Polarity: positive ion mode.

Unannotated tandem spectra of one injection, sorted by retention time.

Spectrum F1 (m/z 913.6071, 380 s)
MAJOR (over 15%): m/z 913.607
MINOR (up to 15%): m/z 909.650 910.663

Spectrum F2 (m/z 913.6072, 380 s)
MAJOR (over 15%): m/z 913.607
MINOR (up to 15%): m/z 909.652 910.665 89.060

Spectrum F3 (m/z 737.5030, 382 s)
MAJOR (over 15%): m/z 737.503
MINOR (up to 15%): m/z 734.550

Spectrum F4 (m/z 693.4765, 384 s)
MAJOR (over 15%): m/z 693.477

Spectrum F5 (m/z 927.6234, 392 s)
MAJOR (over 15%): m/z 927.622
MINOR (up to 15%): m/z 923.674 924.676 924.716 89.061 385.293 653.442 925.609

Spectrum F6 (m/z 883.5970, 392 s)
MAJOR (over 15%): m/z 883.597
MINOR (up to 15%): m/z 879.640 880.648 881.576 133.084 881.652

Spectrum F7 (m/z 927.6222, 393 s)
MAJOR (over 15%): m/z 927.624
MINOR (up to 15%): m/z 923.663 924.684 653.435 133.089 925.556 925.650 161.123

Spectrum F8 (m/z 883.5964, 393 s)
MAJOR (over 15%): m/z 883.596
MINOR (up to 15%): m/z 879.645 880.644 881.627 881.581 879.548

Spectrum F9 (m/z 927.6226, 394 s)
MAJOR (over 15%): m/z 927.625
MINOR (up to 15%): m/z 923.666 924.661 925.687

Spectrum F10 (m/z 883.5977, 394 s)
MAJOR (over 15%): m/z 883.596
MINOR (up to 15%): m/z 879.643 880.642 133.086

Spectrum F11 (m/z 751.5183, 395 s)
MAJOR (over 15%): m/z 751.518

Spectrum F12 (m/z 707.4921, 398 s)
MAJOR (over 15%): m/z 707.492
MINOR (up to 15%): m/z 704.551
